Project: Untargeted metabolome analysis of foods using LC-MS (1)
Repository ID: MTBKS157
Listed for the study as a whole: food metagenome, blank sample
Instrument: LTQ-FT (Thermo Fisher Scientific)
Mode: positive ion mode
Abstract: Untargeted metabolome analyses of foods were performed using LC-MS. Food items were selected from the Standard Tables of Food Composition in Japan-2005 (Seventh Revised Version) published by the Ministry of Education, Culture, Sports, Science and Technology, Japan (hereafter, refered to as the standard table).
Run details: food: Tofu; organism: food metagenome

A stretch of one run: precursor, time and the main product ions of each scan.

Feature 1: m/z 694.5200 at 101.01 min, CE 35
strong (>30%): 609.619 663.418
medium (5-30%): 607.440 626.852 627.617 641.544 644.546 645.427 659.577 676.573
weak (<5%): 278.208 393.346 489.413 505.338 506.308 521.450 522.425 527.420 541.624 555.631 571.826 587.659 591.586 658.923 662.164 675.614

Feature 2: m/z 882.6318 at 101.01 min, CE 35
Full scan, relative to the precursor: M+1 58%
strong (>30%): 521.377 522.414 644.384 676.597 698.342 715.498 716.479 797.855 798.566 816.085 816.738 865.535
medium (5-30%): 383.376 423.344 503.510 525.409 543.467 599.496 615.643 674.452 675.763 694.212 699.340 700.556 733.894 823.543 866.584 882.633

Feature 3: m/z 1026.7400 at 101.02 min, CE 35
strong (>30%): 558.614 672.727 700.587 701.287 702.573 715.726 716.424 717.483 718.698 732.589 855.599 926.657 939.042 940.714 1008.988 1009.767
medium (5-30%): 547.475 641.683 646.571 682.428 695.424 696.541 699.400 714.554 741.549 816.802 837.901 895.823

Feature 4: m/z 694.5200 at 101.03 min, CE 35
strong (>30%): 609.608 627.502 663.455
medium (5-30%): 527.451 607.394 626.333 644.372 645.415 659.530 676.007
weak (<5%): 473.446 487.372 489.525 503.334 506.461 517.338 522.599 523.520 529.463 535.694 541.482 549.006 569.451 591.582 641.551 658.473 676.757 677.513

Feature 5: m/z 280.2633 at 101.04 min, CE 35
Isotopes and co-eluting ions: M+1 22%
strong (>30%): 245.282 263.202
medium (5-30%): 249.055
weak (<5%): 123.119 128.062 134.937 137.068 149.144 151.048 156.136 163.062 165.109 167.074 170.174 175.111 179.107 182.170 184.194 196.175 210.081 221.153 224.111 238.087

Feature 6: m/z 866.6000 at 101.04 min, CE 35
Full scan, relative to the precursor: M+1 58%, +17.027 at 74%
strong (>30%): 507.609 641.401 799.764 817.417 831.039 847.669 848.467 849.328
medium (5-30%): 407.227 491.403 504.951 506.520 519.302 521.213 573.315 591.628 595.138 674.705 685.333 694.762 697.737 747.558 748.604 750.635 775.479 795.172 813.718 825.339

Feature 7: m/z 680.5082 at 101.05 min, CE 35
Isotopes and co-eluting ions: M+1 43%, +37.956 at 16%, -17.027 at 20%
strong (>30%): 631.376 662.438 663.361
medium (5-30%): 347.050 349.400 389.795 401.261 423.289 461.500 472.698 507.921 522.110 525.386 538.086 543.715 546.685 567.457 569.435 580.881 583.688 609.679 611.796 617.398 627.814 630.600 634.546 645.116 648.308

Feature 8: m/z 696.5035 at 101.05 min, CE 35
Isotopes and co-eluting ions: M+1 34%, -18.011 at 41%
strong (>30%): 331.288 390.428 562.448 611.814 629.884 644.505 648.467 659.770 662.459 679.476
medium (5-30%): 333.127 356.295 387.225 415.456 416.502 461.566 468.704 511.797 517.484 530.469 551.490 594.783 595.801 619.783 637.444 647.624 651.999 680.731

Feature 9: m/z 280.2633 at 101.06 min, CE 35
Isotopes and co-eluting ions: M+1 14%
strong (>30%): 245.295 263.167
medium (5-30%): 249.067
weak (<5%): 121.049 136.985 142.152 147.042 149.025 150.990 163.071 165.148 167.107 170.082 175.172 179.061 184.186 189.181 196.116 198.070 210.101 217.151 221.242 224.253

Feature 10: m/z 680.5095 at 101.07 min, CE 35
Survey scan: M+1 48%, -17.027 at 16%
strong (>30%): 583.466 627.466 645.387 662.554
medium (5-30%): 335.034 362.416 363.862 369.224 370.985 409.406 472.233 492.016 506.555 539.612 545.753 551.473 552.509 569.406 571.672 588.843 613.990 617.583 619.748 622.858 631.426 649.554 661.455 663.458

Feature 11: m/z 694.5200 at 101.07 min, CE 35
strong (>30%): 609.464 627.538 663.462
medium (5-30%): 517.287 527.417 569.539 591.667 607.247 644.615 645.544 659.457 676.501
weak (<5%): 435.391 499.331 505.307 522.441 541.482 543.648 545.556 551.506 555.600 567.465 585.236 599.458 626.314 641.470 658.414 677.436

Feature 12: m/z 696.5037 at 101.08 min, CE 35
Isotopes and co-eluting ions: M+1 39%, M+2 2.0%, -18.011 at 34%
strong (>30%): 331.200 385.358 389.437 561.406 562.556 611.721 629.463 644.601 647.377 661.764 662.475 664.966 679.544
medium (5-30%): 387.366 461.509 522.350 545.256 587.485 599.697 611.036 612.616 630.467 642.843 643.758 665.948 666.599 678.664 680.462

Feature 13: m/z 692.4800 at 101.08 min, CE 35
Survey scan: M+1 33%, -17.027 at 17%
strong (>30%): 625.545 643.332 657.512
medium (5-30%): 557.442 607.518 624.810 639.516 673.794 674.536 675.497
weak (<5%): 291.249 365.112 367.444 447.368 505.754 520.627 529.737 543.940 544.848 545.471 559.642 569.320 601.084 638.369 655.824 660.405 661.445 673.036

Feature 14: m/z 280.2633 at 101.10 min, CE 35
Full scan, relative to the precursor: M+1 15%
strong (>30%): 245.189 263.152
weak (<5%): 134.996 139.009 142.044 146.997 156.113 161.094 165.152 167.111 170.160 175.118 179.114 184.192 189.178 198.224 203.117 210.061 221.261 224.284 249.064

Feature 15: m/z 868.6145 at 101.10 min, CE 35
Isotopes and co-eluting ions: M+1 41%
strong (>30%): 419.155 559.489 681.376 697.464 783.465 784.379 798.883 820.735 851.558
medium (5-30%): 489.599 525.367 611.489 639.873 675.383 676.946 682.472 693.290 694.558 698.780 706.662 716.488 771.631 781.634 792.693 802.118 810.296 816.489 823.413

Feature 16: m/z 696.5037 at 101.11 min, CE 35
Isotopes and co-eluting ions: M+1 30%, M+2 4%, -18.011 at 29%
strong (>30%): 331.194 333.209 387.232 389.374 561.430 562.400 611.682 629.488 630.505 643.466 644.481 661.529 662.471 678.935 679.612
medium (5-30%): 368.106 385.312 503.351 515.386 529.522 612.644 641.495 648.599 651.025 653.787 665.561 666.341 669.385

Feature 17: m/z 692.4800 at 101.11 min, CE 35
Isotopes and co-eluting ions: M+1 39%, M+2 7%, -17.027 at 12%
strong (>30%): 625.437 643.336 657.558
medium (5-30%): 365.207 367.326 533.575 544.387 624.754 629.778 639.393 661.391 674.627 675.380
weak (<5%): 487.497 503.533 505.503 521.332 534.486 537.291 551.455 575.421 577.657 601.293 607.778 623.703 642.326 646.032 673.734

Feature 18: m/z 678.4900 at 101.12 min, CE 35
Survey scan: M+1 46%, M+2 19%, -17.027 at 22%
strong (>30%): 625.487 643.414 660.335 661.142
medium (5-30%): 200.953 269.330 272.803 321.026 335.134 336.975 373.948 379.234 414.980 421.367 461.005 467.572 473.292 480.418 505.461 543.426 545.573 563.394 579.475 592.260 604.529 607.369 642.395 661.839

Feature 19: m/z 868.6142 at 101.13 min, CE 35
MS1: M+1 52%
strong (>30%): 559.408 697.581 798.713 816.371 851.637
medium (5-30%): 413.213 435.286 531.496 543.539 544.672 567.401 575.623 600.581 644.303 681.581 695.719 698.384 701.463 723.272 733.508 745.683 752.438 763.302 784.641 809.627 810.680 833.400 850.644

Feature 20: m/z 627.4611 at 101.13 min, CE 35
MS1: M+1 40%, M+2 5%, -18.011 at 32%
strong (>30%): 609.501
medium (5-30%): 375.376 499.611 517.562 535.467 553.506 555.581 591.637 608.434
weak (<5%): 277.253 374.358 379.401 391.173 395.421 419.305 479.780 507.352 511.303 513.607 523.489 525.532 541.433 543.532 569.606 571.491 573.600 590.732 595.731

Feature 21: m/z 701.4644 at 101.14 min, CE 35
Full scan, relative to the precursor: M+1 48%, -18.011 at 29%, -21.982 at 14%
strong (>30%): 335.183 391.312 587.401 601.518 683.473
medium (5-30%): 333.396 351.351 367.294 389.260 407.412 423.267 433.307 543.396 559.436 561.480 571.470 573.364 575.434 588.475 589.531 602.609 665.609 673.654 682.437 684.361
weak (<5%): 332.202 445.308 652.096

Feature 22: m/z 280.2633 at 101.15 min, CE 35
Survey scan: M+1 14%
strong (>30%): 246.304 264.270
medium (5-30%): 245.254 263.179
weak (<5%): 108.953 128.006 143.171 149.026 150.969 156.112 164.095 165.092 166.070 169.122 171.223 176.184 179.214 180.135 182.115 184.137 185.187 197.164 205.161 211.168 220.993 222.233 223.147 250.156

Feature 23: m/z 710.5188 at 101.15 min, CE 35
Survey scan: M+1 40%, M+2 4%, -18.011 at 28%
strong (>30%): 561.457 562.586 644.530
medium (5-30%): 293.257 294.313 351.336 367.124 522.394 543.535 544.501 625.490 626.459 643.356 661.627 662.512 676.540 693.675
weak (<5%): 352.366 397.661 461.272 465.195 525.542 526.401 599.630 629.565 675.694 680.572 692.893

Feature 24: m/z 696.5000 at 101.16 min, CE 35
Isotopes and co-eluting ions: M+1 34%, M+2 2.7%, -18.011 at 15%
strong (>30%): 561.405 629.578 643.599 661.408
medium (5-30%): 367.351 397.225 409.384 461.316 480.689 515.414 521.307 528.360 543.597 579.208 593.629 607.460 610.406 611.497 619.591 628.389 632.978 646.280 647.327 664.583 665.478 677.634 678.610 679.297

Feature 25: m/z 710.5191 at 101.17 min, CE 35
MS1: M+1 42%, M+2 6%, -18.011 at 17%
strong (>30%): 543.378 561.429 643.464
medium (5-30%): 293.317 351.266 367.313 521.311 625.595 661.095 661.726 675.564 692.599
weak (<5%): 227.121 269.228 461.275 491.507 505.390 515.403 517.579 525.302 537.480 545.547 629.563 657.358 664.412 679.404 691.629 693.410

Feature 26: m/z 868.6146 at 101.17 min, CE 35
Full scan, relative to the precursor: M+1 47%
strong (>30%): 557.482 755.490 795.594 798.683 802.395 810.577 851.505
medium (5-30%): 332.266 416.167 487.461 505.518 522.034 539.453 543.362 559.548 575.458 658.993 675.663 683.041 684.798 694.979 697.565 698.748 716.588 769.677 809.334 816.213 823.768

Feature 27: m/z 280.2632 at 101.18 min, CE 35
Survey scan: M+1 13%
strong (>30%): 246.228 264.319
weak (<5%): 121.091 125.045 134.948 136.867 142.117 143.041 154.064 163.195 166.112 169.004 170.073 171.144 179.081 185.169 190.180 199.096 222.120 223.045 224.880 239.221 245.164 250.212

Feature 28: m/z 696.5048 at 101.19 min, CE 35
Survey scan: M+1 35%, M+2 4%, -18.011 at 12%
strong (>30%): 561.496 611.336 629.591 643.436 661.506
medium (5-30%): 293.281 375.765 430.468 515.559 521.019 525.456 528.560 529.571 543.544 571.615 587.487 625.306 628.399 644.042 646.571 660.631 664.467 665.510 677.764 678.394 679.837
weak (<5%): 495.320 583.621

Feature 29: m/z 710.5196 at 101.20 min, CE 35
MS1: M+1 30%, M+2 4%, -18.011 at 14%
strong (>30%): 543.474 561.477 643.551
medium (5-30%): 293.220 351.282 367.366 625.534 642.546 661.478
weak (<5%): 227.217 353.402 461.451 521.371 531.139 537.394 545.389 547.395 575.199 579.359 607.510 629.294 657.454 660.630 664.265 675.421 691.464 692.424 693.237

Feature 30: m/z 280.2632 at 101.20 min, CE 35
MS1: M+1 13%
strong (>30%): 246.265 264.210
medium (5-30%): 245.154 263.332
weak (<5%): 112.881 136.006 142.115 149.076 150.108 152.070 153.134 156.096 157.078 166.117 169.107 171.069 176.036 179.046 180.061 183.042 185.171 188.876 204.061 205.123 211.144 225.070 239.172 249.919

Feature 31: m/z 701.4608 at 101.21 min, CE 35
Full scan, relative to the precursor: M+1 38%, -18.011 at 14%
strong (>30%): 335.255 391.329 587.451 601.510 683.454
medium (5-30%): 333.307 349.311 373.152 389.401 559.439 575.615 588.574 589.590 602.577 651.555 652.585 665.319 673.781 674.742 682.644
weak (<5%): 351.260 392.345 449.344 561.661 571.625 639.409 647.108 684.629

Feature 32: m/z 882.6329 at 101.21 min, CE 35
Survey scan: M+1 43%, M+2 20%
strong (>30%): 521.508 693.244 715.453 797.657 815.417
medium (5-30%): 371.316 383.350 423.405 503.595 533.500 539.414 541.544 543.490 556.334 561.394 571.295 597.745 615.564 643.546 675.761 688.651 697.640 699.579 733.232 779.803 796.915 810.920 823.997

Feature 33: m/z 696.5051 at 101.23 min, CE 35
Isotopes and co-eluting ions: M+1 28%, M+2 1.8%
strong (>30%): 561.515 611.539 628.346 629.488 643.448 664.443
medium (5-30%): 351.081 389.277 515.497 521.455 528.668 543.341 560.809 579.451 610.475 625.259 646.445 660.496 661.401 663.788 665.413 677.470 678.428 679.227
weak (<5%): 369.267 503.414 569.203 608.551

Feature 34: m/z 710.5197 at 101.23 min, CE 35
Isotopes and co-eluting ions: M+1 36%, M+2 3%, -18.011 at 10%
strong (>30%): 561.452 643.442
medium (5-30%): 293.303 351.313 367.271 521.461 543.394 625.606 661.511 675.413 692.890
weak (<5%): 269.313 353.387 461.270 465.367 505.480 519.366 531.555 533.698 535.365 545.444 611.602 629.611 657.464 660.654 664.480 679.211 691.401

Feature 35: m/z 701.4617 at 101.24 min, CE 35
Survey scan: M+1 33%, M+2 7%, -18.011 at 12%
strong (>30%): 333.310 335.402 391.273 587.497 601.531 683.600
medium (5-30%): 317.178 334.772 350.284 351.285 389.333 406.810 460.431 559.680 571.525 575.352 588.655 589.480 602.421 617.089 647.274 665.376 673.599 682.507 684.538
weak (<5%): 421.353 561.291 595.415

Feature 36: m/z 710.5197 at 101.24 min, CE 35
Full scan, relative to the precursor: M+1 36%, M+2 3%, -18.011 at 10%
strong (>30%): 293.275 543.492 561.391 562.458 643.503 644.551
medium (5-30%): 269.198 351.374 367.391 371.216 461.859 521.302 522.278 544.533 547.457 625.370 626.525 629.550 660.975 661.687 662.598 676.554 693.602 694.227
weak (<5%): 463.164 531.544 612.642 680.381

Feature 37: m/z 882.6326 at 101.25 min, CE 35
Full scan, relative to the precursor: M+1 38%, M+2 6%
strong (>30%): 423.247 521.319 675.707 693.350 733.176 797.506 815.383
medium (5-30%): 293.350 381.333 505.610 561.384 585.503 593.567 617.514 629.148 642.990 643.684 661.289 691.576 697.408 701.482 715.110 715.730 717.388 733.845 763.211 838.702 846.878

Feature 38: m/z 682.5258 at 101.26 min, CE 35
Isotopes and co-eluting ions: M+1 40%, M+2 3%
strong (>30%): 333.227 389.282 430.405 467.455 541.247 613.376 623.489 633.425 636.703 663.453 664.433
medium (5-30%): 351.361 374.371 387.260 475.352 479.580 511.287 546.063 570.335 583.768 585.505 601.604 605.389 615.526 646.467 647.516 651.446 665.467

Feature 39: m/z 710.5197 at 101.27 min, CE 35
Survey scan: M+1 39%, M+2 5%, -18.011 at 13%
strong (>30%): 561.427 562.450 643.456
medium (5-30%): 293.335 351.335 367.325 368.389 521.275 543.422 544.341 611.457 625.526 626.469 629.610 630.692 644.458 661.244 662.572 693.439
weak (<5%): 277.152 294.332 353.339 431.292 465.506 522.492 545.409 675.430 676.262

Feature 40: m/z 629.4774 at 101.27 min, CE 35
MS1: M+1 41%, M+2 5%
strong (>30%): 611.514
medium (5-30%): 515.526 593.475
weak (<5%): 243.013 273.292 277.289 363.449 415.741 459.474 476.885 491.450 495.341 497.447 507.237 511.433 513.301 527.395 529.678 537.501 555.581 580.334 583.730 585.281 612.550

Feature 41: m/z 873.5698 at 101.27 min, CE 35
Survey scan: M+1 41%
strong (>30%): 543.501 563.286 579.561 685.603 701.480 855.600
medium (5-30%): 353.317 544.652 545.497 546.381 559.280 561.362 577.552 578.922 684.749 686.457 699.758 702.303 702.913 845.473 854.679
weak (<5%): 333.312 564.338 580.416 715.630 767.579 771.957 773.798

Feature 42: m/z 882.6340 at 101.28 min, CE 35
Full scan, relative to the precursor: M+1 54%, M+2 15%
strong (>30%): 521.344 675.516 697.550 715.484 797.634 815.549
medium (5-30%): 367.694 383.311 405.010 533.692 561.459 588.678 591.778 612.841 634.510 643.794 673.591 693.270 696.730 717.507 729.612 733.108 747.577 748.225 822.642 829.358 847.378 864.480

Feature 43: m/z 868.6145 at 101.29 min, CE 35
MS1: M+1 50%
strong (>30%): 383.183 525.465 541.501 543.285 552.374 557.503 685.481 697.493 700.950 715.475 783.489 797.496 809.470 815.117 825.004 833.533 850.554 851.618
medium (5-30%): 297.204 505.346 577.302 625.753 646.873 654.651 693.613 696.551 751.980 819.747

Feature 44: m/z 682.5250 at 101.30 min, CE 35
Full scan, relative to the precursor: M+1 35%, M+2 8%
strong (>30%): 389.267 430.415 507.578 511.597 633.181 664.508
medium (5-30%): 317.274 372.411 373.423 423.357 427.130 440.307 522.453 523.962 529.042 545.390 584.566 585.392 595.627 597.586 612.312 613.248 636.416 644.116 645.664 647.006 663.730 665.559

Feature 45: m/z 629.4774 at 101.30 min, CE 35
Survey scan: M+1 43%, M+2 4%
strong (>30%): 611.520
medium (5-30%): 515.567 593.560
weak (<5%): 293.286 369.411 387.239 443.445 497.482 501.433 513.460 519.440 537.490 555.552 573.554 579.412 612.418

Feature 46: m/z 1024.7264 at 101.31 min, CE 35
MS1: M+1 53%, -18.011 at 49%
strong (>30%): 574.739 695.733 697.702 698.725 699.741 700.818 713.597 715.672 717.669 897.928 912.131 952.690 1006.674
medium (5-30%): 472.264 542.711 607.544 702.693 714.688 811.556 842.388 872.385 880.802 899.381 903.237 922.983 925.007 939.168 978.943

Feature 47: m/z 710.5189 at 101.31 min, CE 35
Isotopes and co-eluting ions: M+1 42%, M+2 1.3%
strong (>30%): 531.452 545.400 562.282 563.304 627.566 644.596 645.626 663.473
medium (5-30%): 269.323 294.319 355.387 367.234 459.311 467.339 473.741 491.427 522.633 544.443 577.648 612.510 626.605 643.428 662.257 677.313 681.421 693.926 694.712 695.367

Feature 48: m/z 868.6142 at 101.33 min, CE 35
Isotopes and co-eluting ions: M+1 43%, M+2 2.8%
strong (>30%): 421.452 488.446 507.261 521.359 565.581 601.474 613.844 632.272 666.942 692.962 696.504 701.297 715.508 783.452 797.423 801.582 809.404 815.520 819.315 850.113
medium (5-30%): 505.266 509.505 525.897 546.357 685.710 693.618 832.371 833.575

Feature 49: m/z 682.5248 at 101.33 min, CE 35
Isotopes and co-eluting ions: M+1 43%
strong (>30%): 389.244 430.365 511.435 595.845 615.380 665.148
medium (5-30%): 227.183 249.064 258.883 345.068 348.973 398.422 427.423 457.437 489.275 507.396 528.466 550.507 553.031 569.568 570.739 582.325 586.987 613.706 629.571 637.881 646.682 665.941

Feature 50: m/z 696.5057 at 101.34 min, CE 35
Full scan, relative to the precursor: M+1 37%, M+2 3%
strong (>30%): 612.590 630.518 631.561 645.320 663.437
medium (5-30%): 347.243 381.302 385.262 389.454 420.761 441.246 442.255 461.278 498.772 516.310 562.366 563.499 611.209 613.574 624.386 627.709 629.304 649.398 667.590 669.633 679.462 680.542 681.430

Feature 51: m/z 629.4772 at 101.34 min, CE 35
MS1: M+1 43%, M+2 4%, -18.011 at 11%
strong (>30%): 611.498
medium (5-30%): 515.449 555.622 593.507
weak (<5%): 353.434 369.389 385.432 425.430 443.516 497.553 519.438 529.314 537.338
